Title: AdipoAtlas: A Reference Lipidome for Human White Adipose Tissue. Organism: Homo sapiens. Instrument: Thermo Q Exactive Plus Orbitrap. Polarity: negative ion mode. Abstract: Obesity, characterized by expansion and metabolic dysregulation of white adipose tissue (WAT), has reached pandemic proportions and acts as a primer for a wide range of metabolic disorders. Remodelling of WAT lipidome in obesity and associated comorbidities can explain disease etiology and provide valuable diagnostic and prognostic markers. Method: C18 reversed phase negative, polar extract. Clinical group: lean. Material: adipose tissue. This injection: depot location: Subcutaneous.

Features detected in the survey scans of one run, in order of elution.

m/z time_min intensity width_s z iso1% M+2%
305.249 9.74 9.1e4 10 1 23 -
554.383 9.74 4.0e4 18 1 37 -
295.954 9.74 4.0e4 33 - - -
239.949 9.78 4.8e4 64 - - -
167.837 9.79 5.2e4 75 - - -
134.865 9.80 1.1e6 3 - - -
170.833 9.80 5.9e4 74 - - -
543.292 9.82 1.8e5 10 - - -
611.279 9.83 1.0e5 9 - - -
673.250 9.83 4.4e4 9 1 39 -
475.304 9.84 1.9e5 9 - - -
372.312 9.84 5.4e4 9 - - -
407.317 9.85 7.6e5 9 1 25 -
331.264 9.85 3.7e5 10 1 23 -
139.040 9.85 5.0e4 11 - - -
544.295 9.86 6.2e4 10 - - -
679.267 9.86 5.5e4 10 1 32 -
169.834 9.86 5.0e4 30 - - -
476.307 9.86 5.1e4 11 - - -
489.233 9.88 4.4e4 9 - - -
421.245 9.89 3.4e5 11 1 23 -
521.141 9.95 1.1e5 10 1 25 25
519.144 9.96 1.3e5 11 - - -
384.161 9.96 1.1e5 8 1 20 -
499.364 9.96 4.6e4 9 - - -
573.176 9.98 5.3e4 10 1 30 -
559.296 9.99 7.8e4 10 1 40 16
589.153 10.01 1.2e5 9 - - -
437.201 10.01 1.0e5 8 - - -
323.220 10.01 7.7e4 8 1 27 -
527.183 10.01 4.4e4 8 - - -
459.195 10.01 4.0e4 7 - - -
594.396 10.02 1.2e5 5 1 40 -
248.900 10.02 1.1e5 493 - - -
389.213 10.02 1.1e5 8 1 22 43
355.158 10.02 7.9e4 8 - - -
417.208 10.02 6.9e4 9 1 24 -
657.141 10.02 6.2e4 10 1 25 -
374.132 10.02 6.0e4 8 - - -
467.338 10.02 4.6e4 8 - - -
725.128 10.02 4.5e4 11 1 30 -
160.935 10.03 2.4e5 19 - - -
453.178 10.03 1.5e5 8 1 22 -
385.191 10.03 1.2e5 8 - - -
521.166 10.03 1.2e5 9 1 23 -
505.188 10.03 4.9e4 8 1 25 -
369.213 10.05 6.7e4 8 - - -
255.233 10.05 6.7e5 13 - - -
437.240 10.05 2.1e5 10 1 25 8
156.981 10.07 9.6e4 17 - - -
160.935 10.08 2.2e5 3 - - -
256.236 10.08 1.2e5 14 - - -
620.411 10.08 5.3e4 6 - - -
602.373 10.11 4.1e5 16 1 38 -
313.078 10.11 6.9e4 9 - - -
488.376 10.11 2.2e5 6 1 27 -
145.050 10.11 7.3e4 23 - - -
478.348 10.11 6.5e4 6 - - -
345.186 10.12 4.3e4 11 - - -
100.933 10.13 9.0e5 13 - - -
488.370 10.13 7.2e4 7 - - -
489.417 10.13 5.5e4 9 - - -
478.385 10.13 5.0e4 4 - - -
128.959 10.14 5.0e4 21 - - -
113.926 10.14 4.2e4 26 - - -
556.383 10.15 3.7e5 13 1 27 -
160.935 10.15 3.2e5 5 - - -
449.364 10.15 1.4e5 8 1 36 -
894.777 10.15 1.3e5 9 1 31 -
540.358 10.15 7.1e4 10 - - -
525.313 10.15 5.7e4 6 - - -
509.385 10.15 4.9e4 12 - - -
488.745 10.15 4.7e4 7 - - -
582.404 10.15 4.5e4 13 1 37 -
909.745 10.15 4.5e4 10 1 58 -
116.928 10.16 5.4e5 7 - - -
100.905 10.16 2.3e5 111 - - -
108.935 10.16 2.2e5 628 - - -
395.229 10.16 2.0e5 13 1 26 16
725.650 10.16 1.4e5 6 1 20 -
468.182 10.16 1.1e5 9 - - -
536.374 10.16 1.1e5 10 1 39 33
122.101 10.16 1.0e5 9 - - -
117.929 10.16 7.5e4 16 - - -
938.699 10.16 6.9e4 6 1 47 -
485.396 10.16 6.3e4 6 - - -
561.341 10.16 5.9e4 8 - - -
265.148 10.16 5.3e4 13 - - -
851.419 10.16 4.7e4 15 - - -
232.932 10.16 4.1e4 10 - - -
159.975 10.17 2.1e5 22 - - -
160.974 10.17 6.9e4 23 - - -
560.326 10.17 5.4e4 11 1 54 -
488.047 10.17 4.2e4 8 - - -
936.750 10.17 4.1e4 5 - - -
327.254 10.18 2.1e5 11 - - -
129.019 10.18 6.4e4 16 - - -
199.097 10.18 4.7e4 8 - - -
630.327 10.18 4.6e4 8 - - -
231.932 10.18 3.3e5 12 - - -
